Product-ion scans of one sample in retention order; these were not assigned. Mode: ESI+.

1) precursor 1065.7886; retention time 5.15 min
{183.1475, 31}
{198.1267, 24}
{211.1462, 44}
{226.1177, 100}
{323.1703, 33}
{422.2392, 19}
{436.2574, 26}
{507.2257, 29}
{511.2976, 23}
{624.3782, 23}
{640.3849, 26}
{753.4390, 21}
{862.4819, 18}
{903.2614, 23}

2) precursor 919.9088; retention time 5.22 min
{110.0704, 18}
{183.1485, 52}
{198.1221, 16}
{211.1475, 36}
{217.1346, 22}
{226.1187, 100}
{233.1283, 20}
{260.1070, 18}
{323.1717, 20}
{436.2580, 25}
{453.2415, 16}
{598.3046, 16}
{624.3722, 18}
{640.3796, 30}

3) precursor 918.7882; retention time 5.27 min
{115.0877, 25}
{169.1308, 22}
{183.1493, 44}
{211.1442, 44}
{226.1178, 100}
{230.1149, 21}
{286.1384, 20}
{323.1667, 24}
{327.1682, 21}
{354.1741, 23}
{453.2397, 17}
{553.3194, 17}
{624.3693, 25}
{873.5662, 17}

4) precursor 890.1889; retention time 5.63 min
{149.0080, 5}
{269.1727, 100}
{303.0307, 6}
{321.1569, 5}
{478.0302, 7}
{543.4896, 7}
{581.0960, 5}
{615.0785, 7}
{622.0151, 5}
{644.0099, 72}
{645.0219, 17}
{693.1818, 6}
{758.0002, 6}
{821.0117, 5}

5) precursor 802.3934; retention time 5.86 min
{190.0451, 3}
{210.9737, 3}
{220.0371, 25}
{236.8230, 3}
{268.0678, 4}
{286.0733, 9}
{337.2733, 100}
{337.4076, 3}
{338.2806, 21}
{466.1342, 7}
{556.3047, 4}
{557.3267, 4}
{586.3000, 3}
{767.3894, 4}

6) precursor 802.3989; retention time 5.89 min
{96.0880, 5}
{101.0717, 5}
{164.9823, 8}
{166.9845, 5}
{220.0360, 29}
{268.0584, 9}
{337.2741, 100}
{338.2758, 22}
{412.1706, 4}
{556.3079, 17}
{557.3066, 5}
{581.7513, 5}
{586.3040, 5}
{766.3784, 5}

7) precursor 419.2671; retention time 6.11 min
{211.1012, 12}
{212.1026, 2}
{229.1099, 15}
{230.1145, 3}
{247.1213, 52}
{248.1212, 5}
{265.1320, 100}
{266.1369, 10}
{267.1309, 2}
{283.1424, 11}
{419.2663, 2}

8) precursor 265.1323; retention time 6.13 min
{104.9474, 3}
{149.0056, 3}
{189.0430, 3}
{195.0200, 3}
{211.1020, 19}
{218.9245, 3}
{229.1163, 15}
{237.0957, 5}
{238.7272, 3}
{243.0624, 3}
{247.1211, 63}
{248.1238, 18}
{251.2748, 3}
{265.1315, 100}

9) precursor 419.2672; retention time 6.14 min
{211.1012, 13}
{212.1033, 3}
{229.0402, 2}
{229.1151, 15}
{247.1222, 65}
{248.1184, 3}
{265.1328, 100}
{266.1366, 8}
{283.1465, 8}
{288.1491, 3}
{383.2498, 3}
{401.2537, 2}

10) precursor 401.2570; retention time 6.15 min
{175.9814, 9}
{211.1074, 12}
{224.9433, 6}
{229.1100, 11}
{230.1136, 13}
{231.1474, 7}
{247.0911, 6}
{247.1191, 72}
{249.1566, 13}
{265.1317, 100}
{266.1293, 8}
{283.1530, 7}
{319.1948, 6}
{325.1678, 7}

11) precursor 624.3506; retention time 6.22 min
{331.9546, 2}
{337.2735, 6}
{393.9714, 3}
{455.9861, 3}
{475.9922, 3}
{477.9888, 5}
{540.0073, 13}
{558.0178, 4}
{622.0286, 100}

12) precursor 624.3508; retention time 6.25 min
{337.2733, 3}
{393.9705, 2}
{413.9768, 2}
{415.9719, 2}
{475.9970, 3}
{477.9899, 4}
{540.0073, 11}
{541.0111, 2}
{558.0164, 3}
{622.0288, 100}

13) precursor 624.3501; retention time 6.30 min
{234.0525, 3}
{337.2742, 10}
{338.2762, 2}
{393.9734, 2}
{455.9848, 3}
{475.9944, 4}
{477.9917, 6}
{540.0073, 12}
{558.0143, 3}
{570.3177, 4}
{622.0285, 100}

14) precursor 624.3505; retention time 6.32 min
{234.0509, 2}
{337.2735, 7}
{393.9679, 3}
{413.9743, 2}
{455.9873, 2}
{475.9918, 3}
{477.9907, 4}
{540.0048, 12}
{541.0065, 2}
{558.0172, 4}
{570.3177, 3}
{622.0291, 100}

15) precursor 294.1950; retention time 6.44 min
{112.0298, 11}
{131.0018, 28}
{149.0122, 42}
{167.0221, 25}
{168.0278, 6}
{223.0493, 11}
{224.0528, 9}
{239.1329, 22}
{257.1409, 27}
{257.2119, 7}
{257.2345, 6}
{258.1441, 6}
{275.1534, 100}
{276.1550, 12}

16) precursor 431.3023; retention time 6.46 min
{112.0285, 19}
{131.0015, 38}
{149.0121, 61}
{167.0223, 50}
{203.1125, 39}
{223.0492, 100}
{239.1304, 29}
{257.1426, 30}
{257.2088, 16}
{275.1547, 95}
{293.1637, 43}
{294.1952, 33}
{331.1801, 67}
{349.1908, 82}

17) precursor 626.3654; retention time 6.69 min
{136.0771, 6}
{172.0972, 4}
{234.0541, 8}
{339.2888, 35}
{340.2906, 11}
{457.9902, 4}
{478.9908, 5}
{541.0131, 13}
{554.3281, 10}
{572.3348, 10}
{573.3315, 4}
{622.0312, 6}
{623.0311, 100}
{624.0353, 32}

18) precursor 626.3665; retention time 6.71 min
{154.0870, 4}
{234.0532, 6}
{274.9277, 5}
{289.9446, 4}
{339.2912, 19}
{455.9918, 7}
{457.0001, 4}
{478.9928, 6}
{540.0112, 6}
{541.0038, 7}
{572.3302, 11}
{622.0268, 6}
{623.0339, 100}
{624.0341, 26}

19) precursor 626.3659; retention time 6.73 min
{172.0960, 6}
{308.0908, 6}
{339.2870, 22}
{340.2916, 11}
{354.9721, 3}
{393.9948, 4}
{395.9605, 5}
{479.0083, 5}
{540.0264, 4}
{541.0074, 13}
{572.3404, 4}
{622.0333, 5}
{623.0333, 100}
{624.0349, 19}

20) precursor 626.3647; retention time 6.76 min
{136.0739, 5}
{172.0962, 6}
{308.0936, 6}
{339.2893, 17}
{340.3059, 5}
{414.9789, 5}
{540.0159, 7}
{541.0107, 12}
{542.0198, 5}
{559.0117, 10}
{572.3315, 7}
{622.0280, 6}
{623.0311, 100}
{624.0358, 29}

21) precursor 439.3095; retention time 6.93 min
{201.1847, 3}
{239.1331, 15}
{240.1369, 3}
{257.1423, 27}
{258.1475, 3}
{275.1529, 100}
{276.1557, 14}
{277.1572, 2}
{293.1630, 43}
{294.1701, 6}
{311.1757, 5}

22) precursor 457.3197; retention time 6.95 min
{239.1321, 16}
{257.1430, 25}
{275.1531, 100}
{276.1561, 12}
{277.1864, 6}
{293.1639, 41}
{294.1655, 4}
{311.1736, 5}

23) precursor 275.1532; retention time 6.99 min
{106.0856, 1}
{139.0395, 1}
{147.0274, 1}
{147.1076, 1}
{151.1344, 1}
{211.0639, 1}
{233.1065, 1}
{239.1304, 18}
{240.1314, 1}
{247.1115, 1}
{257.1424, 26}
{257.2645, 1}
{258.1498, 3}
{275.1531, 100}

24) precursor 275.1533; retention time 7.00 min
{105.0055, 2}
{133.0173, 2}
{145.0221, 2}
{165.0050, 2}
{187.0266, 2}
{193.0745, 2}
{209.0695, 2}
{233.1086, 2}
{239.1312, 20}
{240.1313, 3}
{241.1635, 2}
{257.1444, 28}
{258.1481, 4}
{275.1527, 100}

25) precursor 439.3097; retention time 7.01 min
{201.1815, 4}
{239.1322, 17}
{257.1420, 22}
{258.1469, 5}
{275.1532, 100}
{276.1563, 14}
{293.1628, 30}
{294.1662, 5}
{311.1779, 3}

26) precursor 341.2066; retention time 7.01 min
{140.9871, 12}
{145.0134, 20}
{161.0142, 15}
{169.0313, 10}
{172.9935, 17}
{174.9868, 16}
{189.0043, 20}
{239.1289, 21}
{257.1444, 52}
{275.1547, 100}
{276.1583, 20}
{293.1659, 58}
{294.1646, 11}
{341.2022, 48}

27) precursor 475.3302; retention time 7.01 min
{239.1330, 10}
{257.1436, 17}
{275.1531, 100}
{276.1562, 14}
{293.1643, 42}
{294.1695, 5}
{311.1744, 5}
{439.3059, 2}

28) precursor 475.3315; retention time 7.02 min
{239.1334, 11}
{257.1427, 24}
{258.1426, 2}
{275.1526, 100}
{276.1558, 15}
{293.1646, 36}
{294.1677, 5}
{311.1750, 5}
{439.3043, 3}
{457.3188, 3}

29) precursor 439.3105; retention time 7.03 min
{140.0660, 2}
{239.1306, 16}
{257.1418, 28}
{258.1428, 3}
{275.1537, 100}
{276.1561, 10}
{293.1639, 36}
{294.1673, 3}
{298.1719, 2}
{311.1755, 6}

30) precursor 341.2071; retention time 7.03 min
{116.9710, 7}
{143.0003, 7}
{148.9589, 12}
{170.9967, 8}
{175.9930, 9}
{185.0083, 8}
{189.0076, 12}
{190.9987, 7}
{239.1304, 24}
{257.1442, 21}
{275.1548, 100}
{276.1584, 23}
{293.1623, 48}
{341.2052, 66}

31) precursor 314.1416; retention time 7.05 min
{95.0843, 5}
{143.0038, 5}
{147.1151, 7}
{148.9634, 5}
{174.9847, 4}
{207.0869, 4}
{239.1335, 19}
{257.1421, 32}
{271.1018, 7}
{275.1521, 100}
{276.1581, 15}
{291.1290, 7}
{293.1642, 29}
{309.1410, 6}

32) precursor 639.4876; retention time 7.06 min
{239.1327, 17}
{257.1420, 21}
{258.1486, 4}
{275.1535, 100}
{276.1551, 17}
{277.1871, 4}
{293.1652, 32}
{294.1653, 6}
{311.1796, 6}
{341.2077, 23}
{342.2121, 6}
{439.3094, 3}
{457.3156, 6}
{475.3314, 4}

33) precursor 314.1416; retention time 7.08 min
{131.0830, 6}
{164.1124, 6}
{239.1310, 22}
{257.1454, 29}
{258.1521, 8}
{269.0834, 9}
{271.1077, 9}
{273.1167, 14}
{275.1531, 100}
{276.1556, 8}
{277.1597, 8}
{293.1626, 32}
{294.1689, 6}
{311.1712, 7}

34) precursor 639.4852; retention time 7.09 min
{79.9499, 6}
{239.1350, 15}
{257.1395, 22}
{258.1412, 6}
{275.1525, 100}
{277.1855, 13}
{291.2227, 6}
{293.1626, 44}
{335.1905, 8}
{341.2081, 43}
{342.2130, 9}
{353.1996, 21}
{457.3212, 9}
{458.3222, 6}

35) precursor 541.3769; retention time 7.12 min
{267.1629, 14}
{275.1522, 8}
{285.1730, 15}
{286.1812, 4}
{293.1593, 6}
{303.1844, 100}
{303.2469, 3}
{304.1886, 8}
{311.1808, 2}
{321.1961, 9}
{322.1867, 2}
{339.2061, 4}
{341.2003, 4}
{541.3692, 8}

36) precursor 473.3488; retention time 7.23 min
{112.0269, 12}
{131.0019, 15}
{149.0122, 20}
{167.0229, 37}
{217.1266, 30}
{223.0496, 62}
{267.1649, 16}
{285.1741, 28}
{285.2457, 12}
{303.1834, 100}
{304.1893, 14}
{322.2268, 48}
{359.2096, 49}
{377.2206, 40}

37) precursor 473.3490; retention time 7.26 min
{131.0025, 15}
{149.0128, 16}
{167.0235, 26}
{217.1277, 31}
{223.0497, 67}
{267.1660, 26}
{285.1815, 21}
{303.1861, 100}
{304.1882, 15}
{321.1898, 11}
{322.2262, 55}
{359.2106, 49}
{377.2182, 33}
{473.3474, 26}

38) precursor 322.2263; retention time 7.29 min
{131.0014, 9}
{149.0114, 17}
{161.0105, 9}
{167.0243, 9}
{223.0430, 17}
{229.2157, 9}
{257.0988, 10}
{267.1638, 27}
{283.1542, 14}
{285.1742, 39}
{285.2414, 12}
{286.1786, 10}
{301.1660, 12}
{303.1846, 100}

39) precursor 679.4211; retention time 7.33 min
{267.1620, 19}
{285.1772, 15}
{303.1833, 100}
{304.1869, 11}
{315.1607, 14}
{321.1943, 15}
{341.2032, 8}
{359.2115, 35}
{360.2181, 9}
{375.2541, 14}
{377.2152, 11}
{395.1844, 8}
{569.4080, 15}
{570.4220, 9}

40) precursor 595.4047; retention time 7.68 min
{301.2021, 5}
{317.1785, 90}
{318.1826, 19}
{319.1863, 2}
{335.1898, 100}
{336.1949, 19}
{337.1956, 4}
{358.2032, 2}

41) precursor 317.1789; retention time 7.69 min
{123.1125, 11}
{146.9971, 8}
{149.1276, 7}
{165.0043, 10}
{177.0979, 7}
{179.0213, 7}
{181.0381, 7}
{215.0994, 7}
{253.1087, 7}
{277.1409, 7}
{279.1237, 10}
{297.1263, 10}
{301.2008, 10}
{317.1793, 100}

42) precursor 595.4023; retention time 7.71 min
{301.2002, 3}
{317.1786, 67}
{318.1830, 14}
{319.1554, 10}
{335.1888, 100}
{336.1925, 19}
{337.1776, 4}
{353.2002, 3}

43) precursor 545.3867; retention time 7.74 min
{317.1790, 67}
{318.1832, 13}
{319.1914, 2}
{335.1888, 100}
{336.1948, 15}
{353.1972, 5}

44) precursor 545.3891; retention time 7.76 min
{317.1800, 73}
{318.1805, 12}
{319.2180, 2}
{335.1891, 100}
{336.1923, 19}
{353.1939, 3}
{528.4771, 2}

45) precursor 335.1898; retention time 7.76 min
{134.9864, 12}
{140.9837, 14}
{142.9788, 12}
{171.0128, 11}
{174.9896, 17}
{183.0069, 11}
{185.0134, 15}
{192.9913, 13}
{216.0286, 11}
{218.8649, 11}
{317.1773, 100}
{331.1381, 11}
{333.1590, 14}
{335.1900, 78}

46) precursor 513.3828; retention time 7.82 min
{119.9939, 7}
{184.0775, 4}
{267.1614, 9}
{268.1622, 7}
{285.1755, 20}
{286.1816, 8}
{299.1506, 5}
{303.1861, 100}
{304.1908, 19}
{305.2142, 6}
{321.1954, 29}
{351.2486, 5}
{357.0084, 5}
{511.1585, 9}

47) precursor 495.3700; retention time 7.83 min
{109.1038, 4}
{196.9910, 4}
{267.1595, 9}
{268.1831, 3}
{269.1695, 3}
{285.1722, 29}
{286.1850, 8}
{303.1847, 100}
{304.1883, 7}
{321.1956, 19}
{326.2064, 3}
{469.0522, 4}

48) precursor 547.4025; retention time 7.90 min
{293.1798, 22}
{294.1808, 2}
{295.1829, 2}
{311.1896, 100}
{312.1942, 18}
{313.1928, 2}
{329.2003, 81}
{330.2014, 18}
{331.2023, 3}
{331.2260, 3}

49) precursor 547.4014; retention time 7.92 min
{104.1167, 3}
{144.0989, 4}
{159.0125, 3}
{219.1109, 3}
{293.1776, 34}
{296.2432, 3}
{311.1901, 100}
{312.1886, 18}
{329.2002, 72}
{330.2020, 18}
{331.2005, 5}
{331.2291, 3}
{545.3741, 4}
{545.4227, 4}

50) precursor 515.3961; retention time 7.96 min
{112.0287, 34}
{131.0016, 25}
{167.0210, 31}
{223.0472, 62}
{231.1432, 32}
{295.1949, 24}
{313.2078, 33}
{313.2734, 26}
{331.2154, 100}
{332.2184, 19}
{350.2565, 58}
{350.7592, 24}
{387.2418, 75}
{405.2505, 21}

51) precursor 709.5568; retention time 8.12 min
{337.1634, 3}
{353.2650, 35}
{354.2682, 7}
{379.2816, 100}
{380.2855, 23}
{381.2831, 4}

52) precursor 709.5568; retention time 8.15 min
{203.0171, 3}
{239.0614, 3}
{325.2103, 3}
{337.1628, 4}
{339.1651, 2}
{353.2665, 48}
{354.2715, 10}
{378.1768, 2}
{379.2811, 100}
{380.2831, 15}
{381.2945, 7}
{427.3320, 2}

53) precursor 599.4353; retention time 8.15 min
{319.1957, 23}
{320.2015, 7}
{337.2051, 100}
{338.2065, 21}
{339.2087, 6}
{355.2192, 19}
{356.2165, 3}

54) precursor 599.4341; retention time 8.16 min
{319.1948, 23}
{320.1987, 4}
{321.2292, 3}
{337.2043, 100}
{338.2089, 18}
{339.2095, 5}
{355.2179, 19}
{356.2183, 4}

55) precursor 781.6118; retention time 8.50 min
{94.0270, 6}
{146.9831, 26}
{184.0728, 100}
{577.5720, 9}
{579.5364, 10}
{598.5535, 45}
{599.5526, 19}
{600.5672, 12}
{601.5197, 9}
{722.5446, 25}
{723.5515, 27}
{724.5464, 15}
{725.5490, 8}
{781.6216, 25}

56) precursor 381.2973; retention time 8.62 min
{130.9998, 37}
{142.9978, 34}
{153.0209, 46}
{157.0154, 31}
{170.9940, 56}
{174.9905, 100}
{181.0511, 27}
{183.0323, 25}
{185.0107, 97}
{189.0060, 96}
{191.0027, 26}
{199.0271, 52}
{203.0199, 37}
{381.2980, 45}

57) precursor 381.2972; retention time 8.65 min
{142.9990, 20}
{149.0109, 18}
{157.0139, 18}
{170.9947, 46}
{171.0309, 23}
{174.9907, 69}
{185.0111, 55}
{187.0057, 18}
{188.0043, 18}
{189.0049, 100}
{195.0669, 24}
{199.0301, 29}
{203.0211, 23}
{381.2982, 26}

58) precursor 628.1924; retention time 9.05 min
{149.0515, 11}
{223.0658, 37}
{225.0426, 53}
{281.0545, 18}
{285.0100, 46}
{287.0034, 17}
{299.0598, 41}
{300.0576, 11}
{355.0680, 100}
{356.0692, 53}
{357.0771, 29}
{359.0278, 13}
{372.0989, 11}
{373.0779, 13}

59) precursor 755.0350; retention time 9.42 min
{87.0450, 36}
{115.0744, 78}
{117.0908, 54}
{184.0735, 100}
{186.1220, 40}
{233.1772, 39}
{367.3197, 38}
{389.2495, 43}
{447.2876, 48}
{505.3438, 73}
{679.4606, 51}
{680.4717, 45}
{737.4954, 67}
{738.4913, 40}

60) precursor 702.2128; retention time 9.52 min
{223.0633, 41}
{224.0619, 30}
{225.0435, 41}
{266.9980, 28}
{281.0522, 27}
{285.0114, 27}
{299.0637, 55}
{300.0617, 25}
{355.0689, 100}
{356.0716, 21}
{359.0307, 50}
{365.1060, 20}
{371.1042, 27}
{429.0866, 28}

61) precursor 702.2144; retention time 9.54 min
{223.0661, 50}
{225.0445, 22}
{281.0546, 15}
{285.0109, 39}
{299.0631, 57}
{303.0184, 21}
{341.0191, 13}
{355.0707, 100}
{356.0667, 40}
{359.0286, 43}
{361.0221, 13}
{371.1041, 25}
{373.0892, 17}
{429.0901, 20}

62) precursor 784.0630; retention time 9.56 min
{175.1400, 3}
{184.0731, 100}
{184.1054, 3}
{389.2450, 3}
{394.3494, 2}
{447.2885, 3}
{563.3717, 3}
{602.5225, 2}
{603.5299, 10}
{621.4235, 3}
{679.4668, 3}
{698.9469, 3}
{737.5008, 6}

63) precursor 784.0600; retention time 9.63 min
{117.0972, 5}
{175.1308, 6}
{184.0738, 100}
{185.0771, 6}
{185.1145, 4}
{186.1256, 4}
{447.2936, 4}
{505.3409, 6}
{506.3351, 5}
{563.3821, 5}
{603.5374, 6}
{621.4339, 5}
{661.4294, 5}
{737.5003, 3}

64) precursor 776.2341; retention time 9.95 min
{167.0585, 16}
{223.0634, 29}
{225.0432, 27}
{281.0500, 15}
{285.0109, 34}
{297.0815, 16}
{299.0620, 63}
{341.0140, 19}
{355.0703, 100}
{356.0707, 46}
{359.0301, 62}
{360.0345, 16}
{371.1063, 18}
{429.0875, 25}

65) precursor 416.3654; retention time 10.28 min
{113.0672, 5}
{128.0642, 4}
{150.0676, 31}
{151.0752, 100}
{152.0789, 13}
{153.0869, 4}
{159.0856, 4}
{162.0644, 5}
{173.0985, 6}
{191.1039, 24}
{192.1023, 6}
{313.1929, 4}
{374.3104, 4}
{416.3627, 25}

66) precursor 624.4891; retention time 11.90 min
{223.1016, 3}
{245.0308, 3}
{313.2771, 5}
{329.9710, 3}
{393.9639, 4}
{413.9764, 4}
{415.9704, 3}
{475.9875, 5}
{477.9839, 6}
{478.9879, 3}
{540.0050, 12}
{558.0333, 4}
{579.5276, 4}
{622.0312, 100}

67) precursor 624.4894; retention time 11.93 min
{204.9982, 2}
{209.0858, 2}
{313.2775, 6}
{355.1893, 2}
{393.9680, 3}
{476.0027, 3}
{478.0035, 2}
{478.9912, 2}
{540.0029, 12}
{558.0314, 4}
{622.0308, 100}

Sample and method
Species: Homo sapiens
MS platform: maXis
Sample: material: breast milk; extract: methanol-water (4:1); clinical group: healthy; method: positive ESI, C18 RP-UPLC, maXis Impact, 5 uL injection
Keywords: breast milk, GNPS, SEED CMI
Accession: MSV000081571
